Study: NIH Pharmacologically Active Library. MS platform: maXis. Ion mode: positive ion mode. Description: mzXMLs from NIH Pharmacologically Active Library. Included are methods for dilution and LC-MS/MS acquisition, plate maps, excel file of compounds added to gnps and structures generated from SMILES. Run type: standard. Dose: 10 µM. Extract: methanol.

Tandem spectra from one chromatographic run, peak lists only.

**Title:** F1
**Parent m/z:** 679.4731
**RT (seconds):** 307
102.8900:901
124.0798:917
193.0864:786
194.0444:753
200.0792:885
240.1272:999
250.9295:819
267.1067:721
273.1385:803
507.2913:901
516.5135:753
521.9057:688
562.5244:721
572.3668:688
579.8046:737
603.3982:819
607.4432:803
617.8672:704
642.3969:704
656.9000:688
675.4958:737
677.2817:819

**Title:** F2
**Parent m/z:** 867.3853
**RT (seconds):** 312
115.8452:31
183.2045:38
206.8898:30
304.6967:38
312.0361:37
319.9859:31
340.3146:36
365.9983:43
398.8480:37
401.8108:30
437.1925:88
438.1929:45
447.2393:39
453.1649:999
454.1681:229
454.3088:38
455.1704:141
460.1819:34
462.1180:34
534.7878:33
546.2864:35
684.9948:30

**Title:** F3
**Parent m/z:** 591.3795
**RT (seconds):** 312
119.0873:299
139.0728:299
148.9912:251
184.1135:238
213.7563:245
219.0792:217
226.9523:320
271.9456:231
296.9403:245
300.1039:428
318.9472:285
337.3033:306
379.2060:333
436.0676:299
437.1885:408
487.3192:333
489.3423:258
536.8517:251
545.3508:530
547.3755:306
588.3709:224
591.3755:999

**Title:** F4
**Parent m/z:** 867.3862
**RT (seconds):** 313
195.8731:41
253.7814:44
295.0573:38
339.6875:41
352.8980:38
358.7321:45
375.6645:56
408.8997:37
425.6780:51
437.2002:73
439.1949:42
452.3769:46
452.8723:54
453.1651:999
454.1717:523
455.1712:243
456.1667:58
516.1519:37
566.8047:42
625.5595:49
666.7875:43
829.9729:37

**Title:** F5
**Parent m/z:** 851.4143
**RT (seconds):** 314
156.0178:101
178.0130:112
239.1473:114
288.0801:85
303.1077:110
304.9713:78
314.9010:116
390.2812:87
406.0149:96
414.9870:85
428.4333:103
435.1663:96
437.1937:999
438.1945:334
438.2566:92
439.1809:103
451.9406:99
464.7532:94
502.8093:87
543.9818:81
607.9778:85
809.0193:168

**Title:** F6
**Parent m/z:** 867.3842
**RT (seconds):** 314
196.0791:224
260.9653:282
328.2414:288
397.1963:230
412.9056:295
413.2575:256
439.0820:224
453.1634:999
453.8636:288
454.1667:320
455.1833:211
459.9344:243
465.8952:314
477.8797:237
486.1645:243
489.8181:256
533.7207:263
539.4097:230
595.1347:301
663.6608:205
688.9073:230
693.9839:250

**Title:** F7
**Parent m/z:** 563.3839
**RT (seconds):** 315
158.9626:817
176.8942:708
224.1367:563
227.0963:636
237.0743:545
254.9557:636
278.2109:582
313.8564:672
336.7955:527
345.9629:817
366.8785:890
379.7838:309
430.9459:491
431.9504:999
436.7205:599
436.9576:509
437.1532:436
442.9482:273
467.2537:563
485.3749:491
508.2867:727
561.3494:436

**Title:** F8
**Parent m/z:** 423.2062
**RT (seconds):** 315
103.0555:978
117.0716:856
121.0456:877
124.8946:856
171.0637:815
177.0900:815
189.0066:714
189.9710:795
204.8821:978
213.9222:693
215.0882:978
218.9289:714
224.1509:999
244.1500:815
254.9206:693
300.9354:918
303.3398:856
324.2366:918
338.1811:754
402.7768:815
407.0380:958
421.2623:775

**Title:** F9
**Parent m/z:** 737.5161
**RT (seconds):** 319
226.9524:583
233.1224:699
239.1565:816
288.9286:433
331.1759:766
344.2657:583
353.9079:649
362.1514:483
369.6896:766
394.7843:683
421.8795:516
438.1815:566
471.7560:999
481.8820:500
558.4436:583
565.0808:466
570.8628:666
634.1503:533
661.7086:666
694.8649:466
709.2138:732
729.5841:616

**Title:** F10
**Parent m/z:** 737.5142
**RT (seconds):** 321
134.9980:466
186.1364:630
259.1646:999
344.0627:493
399.7668:493
402.0423:452
403.2284:602
423.0003:452
437.1908:602
520.1654:780
527.0148:534
534.3093:671
545.3566:479
549.1885:466
569.2091:561
599.3419:548
633.1783:452
650.0820:534
707.6458:520
714.5081:479
726.7108:493
732.4626:616

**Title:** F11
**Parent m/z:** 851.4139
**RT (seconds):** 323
130.9953:114
281.2736:97
354.9872:93
361.9131:91
423.9713:88
432.9398:151
436.9994:101
437.1937:999
438.1152:88
438.1895:296
456.1946:95
511.1943:93
525.8827:97
554.0737:99
583.3036:104
594.3148:95
612.9496:112
619.2582:108
685.4486:91
714.2479:95
719.0858:97
748.9682:91

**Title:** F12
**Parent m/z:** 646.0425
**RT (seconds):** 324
100.1117:346
119.0027:273
136.0129:229
151.9332:254
171.0431:390
180.9890:229
183.0889:297
193.8727:244
201.0909:999
219.0824:249
235.0746:234
249.0855:234
255.1435:244
275.0700:273
276.0818:400
277.0863:414
305.9630:283
463.7973:244
466.8025:278
488.8455:273
516.8981:361
603.3922:322

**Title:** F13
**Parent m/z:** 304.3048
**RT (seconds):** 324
72.0031:272
91.0586:999
92.0707:391
106.0717:356
122.0332:251
146.9046:286
151.1027:189
163.1123:363
203.0462:251
207.2452:35
212.2382:839
213.2345:286
214.0884:126
214.1991:70
222.0560:293
234.1356:433
257.1183:286
263.1241:272
302.2735:182
304.3046:496

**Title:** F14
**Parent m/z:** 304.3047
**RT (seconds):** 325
58.9013:112
74.0131:133
91.0554:552
91.0784:112
114.9580:143
121.0676:117
145.0146:107
145.0458:107
147.1073:104
176.0878:120
180.0904:122
183.1104:138
183.1750:107
197.1313:101
202.2556:130
211.1543:114
212.2369:999
213.2418:109
215.0212:114
222.8455:185
234.9646:122
302.2768:107

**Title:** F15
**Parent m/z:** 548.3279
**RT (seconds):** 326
72.9757:220
115.9567:214
117.1449:327
120.0013:238
133.0580:280
134.0655:214
219.1736:999
219.2031:291
230.9124:256
243.0567:291
270.1829:256
274.8484:220
287.9789:238
308.1949:297
313.8383:214
322.1688:244
324.8644:274
352.9839:232
400.1531:190
472.8332:190
503.2292:285
532.4159:196

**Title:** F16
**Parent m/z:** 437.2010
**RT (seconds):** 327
123.0797:489
133.0786:436
140.0675:510
153.1301:638
179.1087:563
183.1130:446
191.8989:574
230.8035:340
251.1281:414
256.1170:457
279.2010:478
287.1182:383
311.9870:414
330.2277:500
331.0420:404
331.9189:404
333.1492:574
335.7626:351
356.1355:404
361.2809:393
399.2179:436
437.1975:999

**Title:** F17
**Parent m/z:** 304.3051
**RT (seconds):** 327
91.0558:847
103.8613:285
132.0520:71
205.1359:241
206.0434:268
212.2312:999
213.2405:571
302.2490:277
302.2940:259

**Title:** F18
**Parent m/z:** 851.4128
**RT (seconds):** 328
163.8757:81
173.0558:66
211.0906:71
245.1151:94
279.1578:87
288.1342:71
295.9432:76
300.9114:66
337.1170:76
346.9669:69
383.8244:71
411.8831:73
437.1931:999
438.2010:264
439.1949:106
440.1921:80
463.8960:71
527.8743:76
555.2688:73
589.1342:66
807.9635:96
808.0110:124

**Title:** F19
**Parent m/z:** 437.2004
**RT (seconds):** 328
91.0537:319
105.0737:347
107.0850:305
116.9834:312
122.0375:361
133.0644:278
136.0848:270
157.0637:284
186.0930:270
209.0742:347
212.9802:326
282.8847:250
287.1081:270
287.1351:264
303.1150:264
328.2632:264
359.2486:305
390.2866:465
427.2108:257
430.9377:333
431.2394:278
437.1948:999

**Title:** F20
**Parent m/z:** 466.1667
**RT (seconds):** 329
96.9579:316
103.0516:217
109.0475:238
112.0215:191
123.0554:238
127.9943:212
137.0184:999
147.0638:445
151.0316:191
159.0580:217
163.1021:217
192.1279:243
194.0472:212
264.1596:191
271.1324:191
284.0877:238
288.9998:248
330.1500:373
372.0977:217
391.1429:254
463.3062:212
464.3062:207

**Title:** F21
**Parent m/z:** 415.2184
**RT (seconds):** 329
78.8904:225
95.0487:225
103.0697:245
105.0698:426
106.0717:240
107.0929:191
112.1163:191
113.0576:392
113.0793:196
119.0848:397
133.0669:671
134.0672:999
135.0837:274
136.0755:230
151.0810:240
156.0900:289
158.1356:220
220.0968:215
224.1070:201
233.1650:230
240.8865:240
325.1123:240

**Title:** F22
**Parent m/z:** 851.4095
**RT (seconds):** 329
144.9834:314
150.1524:284
158.9526:240
221.2381:234
253.9145:389
392.0645:228
437.1934:999
438.1976:407
438.2029:715
471.9680:240
493.4767:327
499.5257:314
512.9913:228
515.2161:265
558.8625:327
585.8154:247
618.9759:259
622.0994:278
677.6805:240
807.9747:278
808.0060:382
822.7008:265

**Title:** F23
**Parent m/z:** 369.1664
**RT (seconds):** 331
108.9483:211
109.0462:343
135.0211:200
135.0592:207
150.0767:204
151.0359:679
161.0774:211
173.8736:204
179.0448:196
196.0819:207
208.0781:215
226.0880:222
227.1203:241
233.1102:204
236.0683:430
239.0804:283
252.0668:275
253.0973:320
254.0845:580
268.0998:460
270.0732:999
284.0930:848

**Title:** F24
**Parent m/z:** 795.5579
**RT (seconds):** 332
101.0010:999
253.0746:660
273.1779:905
298.8813:622
407.1907:603
441.2198:792
448.0226:622
455.2087:603
462.1823:679
511.1130:829
524.0765:566
527.7142:584
547.1661:566
550.7288:660
561.1183:584
578.8079:848
587.8208:547
618.1836:660
635.1129:660
650.2545:528
686.4542:961
793.5569:698

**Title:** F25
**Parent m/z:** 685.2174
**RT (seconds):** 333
176.0059:179
226.9405:170
245.7950:197
277.1165:179
298.0417:238
311.2071:188
311.9730:192
321.1407:202
324.2261:197
325.7870:174
343.1000:211
354.0990:999
354.2077:270
355.1045:316
356.0966:403
356.7519:179
363.0764:183
436.8205:192
437.0868:266
470.1840:183
538.8092:238
557.7433:234

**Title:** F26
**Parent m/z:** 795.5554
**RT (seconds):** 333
107.9638:540
215.9240:770
239.9113:737
250.1828:639
316.8502:622
319.2069:573
320.8983:999
322.1652:819
353.2008:475
391.1390:573
399.1783:508
520.8786:491
572.4954:540
587.9418:737
598.9623:671
633.3289:491
647.0614:721
656.7368:639
661.7806:639
758.1583:721
791.0203:589
793.9114:491

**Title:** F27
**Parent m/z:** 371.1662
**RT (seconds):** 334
90.9417:131
97.9875:134
119.0982:134
145.1057:131
155.1217:146
156.0958:218
157.0998:161
158.0605:193
167.0760:151
197.7885:126
208.0806:225
219.0676:129
226.0852:180
234.0594:131
239.0842:292
253.0961:134
254.0806:599
255.0806:126
270.0747:999
284.0880:440
285.0950:178
313.8249:136

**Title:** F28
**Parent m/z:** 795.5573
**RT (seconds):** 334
133.9802:936
198.8929:603
287.1183:687
290.0056:583
365.1309:853
436.8371:832
437.2033:666
443.1997:708
456.4965:603
461.2673:708
525.2393:916
535.7874:687
559.0273:708
593.7181:999
595.7906:749
604.1268:583
612.4865:708
617.9958:728
626.7246:832
652.9730:666
688.3227:583
688.9128:666

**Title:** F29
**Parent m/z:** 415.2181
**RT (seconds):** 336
58.0338:195
65.9933:307
70.1040:265
97.0637:274
103.0548:279
105.0712:618
119.0843:414
120.0912:218
121.0370:260
121.0611:209
123.1172:218
133.0643:999
148.0260:256
160.0712:237
202.1086:567
212.1068:200
245.0965:228
267.8781:195
283.2619:311
312.2542:205
319.0504:237
380.1369:279

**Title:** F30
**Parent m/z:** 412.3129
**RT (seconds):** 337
96.1248:97
102.0899:124
105.0704:368
107.0826:118
113.0540:142
119.0865:105
131.0682:118
133.0646:999
136.0732:118
151.0733:110
156.9491:139
160.9891:121
179.9035:105
202.1057:255
203.1000:137
217.1864:105
222.9139:116
229.1918:100
294.1042:100
340.3263:223
341.2298:100
407.1513:113

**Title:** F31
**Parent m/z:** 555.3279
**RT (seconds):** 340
125.9580:212
160.8705:271
177.0337:239
196.8632:212
233.0909:494
272.7934:255
278.1779:239
288.8815:277
289.1524:999
290.1593:255
291.1517:250
307.1687:228
345.9003:250
356.2184:223
367.8363:271
384.2343:271
392.1436:244
441.0238:271
451.3109:255
464.3032:266
479.1950:255
508.9066:310

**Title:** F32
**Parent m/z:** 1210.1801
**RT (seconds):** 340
107.9660:163
138.9979:172
177.0399:238
233.0887:198
233.9134:185
289.0033:189
289.1566:999
290.1567:220
326.1357:189
407.1871:198
421.2547:145
508.7944:158
664.7232:150
683.1321:154
711.6283:145
711.8726:194
740.9939:185
756.3180:189
811.3348:154
931.4342:246
941.8624:158
1057.4692:167

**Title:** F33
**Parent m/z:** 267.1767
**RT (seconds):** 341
53.0454:148
75.9520:117
98.9854:999
121.0289:159
121.0590:100
151.1467:84
162.9497:128
166.0512:120
166.9449:81
184.1084:89
188.0286:140
190.1167:100
221.0814:84
225.0945:109
252.1608:137
253.0781:84
253.1636:25
255.0387:112
255.1626:28

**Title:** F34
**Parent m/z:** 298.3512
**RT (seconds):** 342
85.0282:436
94.0637:745
135.0458:890
156.0901:636
158.1912:908
165.0244:545
167.1970:672
167.9158:581
171.0015:999
175.0594:727
185.8082:418
186.2235:963
194.9022:472
199.1261:817
200.0990:799
211.1255:926
212.9339:908
220.1088:454
237.0041:617
245.0593:454
258.0671:599
266.9996:727

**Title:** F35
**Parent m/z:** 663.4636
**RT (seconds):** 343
105.0799:790
256.1333:870
308.8699:644
327.0741:660
339.2916:660
350.4200:758
357.3840:774
383.1231:790
383.1483:999
421.2304:660
422.4568:660
439.2167:741
440.2260:677
495.2647:902
496.2506:806
497.2913:709
521.4698:822
551.3222:838
552.3312:951
553.6854:838
607.3875:741
624.2066:854

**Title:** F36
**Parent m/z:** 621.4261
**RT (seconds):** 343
124.9972:561
247.0887:736
252.9199:701
274.1529:596
287.1961:701
307.1758:824
316.1707:579
340.2601:894
341.1198:438
360.8388:596
363.8432:666
370.1495:596
393.0310:508
408.2563:438
418.8319:631
425.1323:473
462.7394:736
477.1497:491
478.9599:824
578.3779:543
588.1161:684
619.4124:999

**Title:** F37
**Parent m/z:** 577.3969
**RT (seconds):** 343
132.9824:207
201.2522:678
213.0734:999
220.9305:924
250.1768:924
251.1221:678
291.1865:622
304.8257:584
339.8307:565
349.2659:641
352.2479:490
383.7547:414
397.0938:377
443.0074:886
444.9827:622
450.2124:584
457.9865:848
519.0229:697
575.5048:433

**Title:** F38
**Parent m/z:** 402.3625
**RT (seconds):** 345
132.0956:363
143.1418:386
166.8678:242
181.9489:295
183.0298:250
186.1285:288
203.1654:189
212.2665:288
233.0042:272
233.0893:227
237.2646:166
254.1546:575
282.1490:272
283.2616:999
284.2520:356
286.8859:220
300.9946:333
308.1952:272
314.0649:333
316.0857:272
323.2274:325
400.2690:212

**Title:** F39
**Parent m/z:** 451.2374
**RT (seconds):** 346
93.8727:483
128.0913:999
147.0929:886
164.1053:516
199.1655:548
209.0226:500
224.1222:628
227.1237:661
234.1784:564
260.8981:596
284.2558:612
286.9635:532
314.8450:644
319.0473:564
320.2429:677
332.1623:532
357.9412:612
367.1459:500
369.1164:564
389.1502:677
390.1481:451
394.1762:773

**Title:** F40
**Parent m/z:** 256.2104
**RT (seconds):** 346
117.0417:321
123.0843:241
128.0666:258
141.0186:258
147.0881:241
148.0697:270
156.0827:230
157.0913:241
167.0196:235
170.0944:253
171.0172:247
171.0640:264
171.1059:999
172.1270:379
184.1095:557
185.1177:241
197.1008:264
199.0560:281
199.1234:413
212.0984:258
220.8980:333
252.0724:287

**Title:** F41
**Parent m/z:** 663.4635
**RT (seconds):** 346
121.0962:298
133.0696:253
307.1305:285
308.1498:234
383.1309:285
384.1360:344
438.7866:260
440.2121:331
461.0370:272
483.1331:246
487.0784:292
487.9441:292
495.2678:999
496.2621:480
496.3198:246
497.2702:266
525.9380:272
551.3265:545
552.3511:240
579.0530:279
607.3621:292
650.0475:240

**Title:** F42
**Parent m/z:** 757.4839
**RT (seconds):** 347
173.0873:714
185.0791:836
200.1046:999
214.1205:877
230.1148:734
243.1065:775
282.1155:898
286.1345:775
288.9154:734
289.2233:857
331.1762:898
371.1693:857
377.1706:775
393.2282:898
408.1904:755
483.8463:836
522.9296:734
564.2065:816
730.8058:877
750.1837:755
752.8954:816
755.5847:775

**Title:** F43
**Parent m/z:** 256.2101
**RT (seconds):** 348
107.0847:999
125.0216:472
129.0707:745
131.0682:836
152.0338:618
156.0815:745
157.0913:672
171.1053:781
172.1131:854
172.2060:727
179.0290:836
181.0911:818
184.1123:709
185.8624:164
198.0995:382
198.1275:727
198.1527:890
212.0925:727
213.1237:854
226.1498:418

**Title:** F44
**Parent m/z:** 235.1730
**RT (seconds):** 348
45.9196:137
81.9585:131
83.9853:131
95.0492:170
98.9771:140
103.0560:151
107.0492:287
108.0838:134
115.0498:131
118.0774:162
123.0450:246
133.0695:131
135.0841:128
158.9301:140
159.9856:167
177.1092:148
179.1064:999
180.1066:332
190.1084:134
193.0864:134
219.1356:251
235.1694:725

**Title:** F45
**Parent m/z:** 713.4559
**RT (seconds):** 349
184.1083:229
199.0923:209
214.1146:229
258.9118:219
315.1627:229
324.9757:224
329.2124:209
364.8193:224
407.1854:214
435.2184:278
454.0675:244
455.5106:244
456.7476:234
466.1845:462
497.2688:259
552.7395:234
555.2410:244
582.7415:219
599.1817:214
622.2883:259
711.7821:204
713.4470:999

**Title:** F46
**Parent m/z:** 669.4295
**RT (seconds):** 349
184.1110:432
199.0904:768
219.1413:384
241.0812:423
243.1242:432
244.9969:442
259.9087:470
272.1659:423
283.2599:432
288.1580:470
331.1689:403
335.2015:423
347.1784:528
358.0765:461
375.2018:423
401.1452:394
407.1825:999
410.1765:605
442.4711:500
597.5605:480
611.3642:470
667.6357:423

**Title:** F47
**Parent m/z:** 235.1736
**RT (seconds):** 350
95.0537:99
105.0685:172
107.0494:192
107.0874:111
108.0574:103
121.0654:174
123.0433:273
123.9601:95
135.0421:93
136.0826:103
139.8792:103
145.0677:95
146.0760:101
148.8117:119
149.0643:101
163.0732:291
165.0741:93
179.1063:999
180.1184:188
189.1628:93
205.0249:93
219.1354:117

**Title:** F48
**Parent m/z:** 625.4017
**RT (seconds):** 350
142.0650:732
171.1212:982
184.0759:785
191.0206:892
199.0979:803
216.0996:768
218.8792:750
227.1445:874
230.1087:714
259.1090:750
261.9986:928
295.1086:678
307.1456:999
308.1601:714
339.2694:839
340.2783:696
343.2144:874
373.9499:696
383.0803:750
426.7628:928
567.3072:714
620.1602:732

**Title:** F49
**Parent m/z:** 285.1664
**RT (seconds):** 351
68.9028:64
91.0595:65
95.0217:55
95.0485:230
97.0035:80
104.0630:103
105.0697:194
116.0748:55
117.0740:60
119.0861:147
125.9336:54
132.0917:61
133.1317:58
141.0064:121
147.1176:462
165.9385:61
173.0364:999
174.0396:68
175.0411:94
185.1200:126
212.1419:93
235.1694:62

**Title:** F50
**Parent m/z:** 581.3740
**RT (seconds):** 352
125.0529:63
135.0445:61
155.0699:61
186.1177:61
215.1266:102
227.1207:80
259.1299:70
260.1273:71
263.0759:76
295.1909:76
297.2366:88
307.1399:117
369.0783:71
387.1114:61
410.3665:105
410.4551:71
498.0463:87
520.8839:73
543.3377:61
556.8561:76
567.2841:70
581.3654:999

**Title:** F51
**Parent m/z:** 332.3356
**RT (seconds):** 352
91.0552:470
91.0728:367
102.9083:220
121.0678:228
127.0180:250
128.1049:272
132.0957:242
149.1009:389
150.0990:375
154.0159:213
194.1057:338
199.7980:316
200.1104:330
203.8583:250
219.0267:309
219.0531:272
221.8457:191
227.0458:220
240.2713:999
241.2687:279
242.9113:330
258.2240:433

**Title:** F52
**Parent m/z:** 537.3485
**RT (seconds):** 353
97.0522:630
112.0449:424
121.0635:438
127.0230:602
176.8893:712
182.9761:506
187.1130:506
196.1270:602
197.2351:602
200.0655:548
237.1147:493
250.1708:506
273.1687:589
307.1518:999
343.1744:438
371.1646:479
406.2967:493
434.4826:684
461.1743:438
466.2272:506
473.2151:643
478.3247:465

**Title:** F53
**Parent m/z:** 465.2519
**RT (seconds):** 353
174.1392:258
175.9693:219
190.1746:241
196.0796:202
199.0955:258
224.0598:230
226.1052:247
262.8954:230
279.0953:270
284.9881:219
296.9720:230
322.9380:196
339.1820:196
353.1454:196
354.1560:253
355.1980:213
366.1517:241
379.1063:196
383.1591:342
401.1459:202
419.1826:404
465.2453:999

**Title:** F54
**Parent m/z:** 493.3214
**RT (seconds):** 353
155.0697:560
165.0911:571
172.1201:428
182.9680:538
192.9900:527
215.0129:417
255.1439:527
258.0995:582
342.8759:527
369.1436:483
369.3539:450
383.1431:439
387.1436:461
399.3780:571
401.1619:812
402.1711:516
407.1677:636
409.1541:439
419.1645:999
421.4556:505
437.1844:922
446.1679:658

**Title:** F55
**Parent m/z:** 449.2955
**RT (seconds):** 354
95.0469:561
172.1069:575
215.0944:780
222.9807:630
272.8462:657
284.8399:753
303.9195:753
313.2014:712
323.2488:575
348.3255:548
356.9929:808
369.1393:999
369.4568:684
370.8698:630
370.9541:602
372.1741:616
383.1531:890
383.1753:657
406.1706:589
408.2282:602
419.1839:589
447.3016:630

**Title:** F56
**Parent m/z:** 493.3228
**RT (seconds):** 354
135.9759:660
142.0604:999
171.0640:803
203.0491:660
236.9980:678
239.0861:945
240.9732:785
253.9306:945
257.0100:713
259.8800:678
261.1232:981
315.7744:713
328.0905:856
351.1357:678
365.1485:910
365.1780:856
370.1418:767
375.9001:838
383.1779:856
390.0694:874
417.0782:713
491.3362:678

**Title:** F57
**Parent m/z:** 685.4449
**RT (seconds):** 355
140.9689:319
204.0259:344
214.1089:293
263.9158:327
268.1000:284
268.8631:319
295.1908:284
301.1570:379
322.2119:336
347.0229:293
357.1569:465
358.1370:336
365.1427:327
389.1816:353
399.2542:293
487.0872:293
506.3105:319
522.4110:310
559.1266:319
593.4034:388
651.2100:344
685.4425:999

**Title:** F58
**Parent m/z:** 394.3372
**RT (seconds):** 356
134.9796:670
148.1157:487
180.1385:473
181.0693:460
188.9275:407
195.1106:460
248.0939:420
263.1306:368
267.0483:762
269.0392:552
270.1241:500
287.0442:447
287.1420:552
305.1071:512
342.1681:578
357.1469:999
363.2017:434
372.1201:526

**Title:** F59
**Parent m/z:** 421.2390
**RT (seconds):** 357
92.9916:293
102.0882:266
124.1176:280
146.9844:999
191.1362:406
199.1064:306
203.0456:493
221.0515:706
224.9184:373
241.1709:300
280.9234:313
295.2045:333
313.2036:373
314.2201:300
321.1415:826
322.1341:280
322.8660:286
327.0386:280
383.1662:273
401.0697:379
401.8433:293
419.1808:513

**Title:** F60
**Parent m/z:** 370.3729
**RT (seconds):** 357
67.0632:60
100.1121:255
101.1192:57
102.0902:60
107.0477:65
130.1561:75
131.0895:65
132.1391:95
142.1575:999
145.1058:75
155.1466:77
161.0650:63
186.9984:63
191.1307:73
202.1794:143
255.1022:82
261.0556:78
306.2103:68
339.2073:68
345.2091:87
350.1852:63
370.3684:201
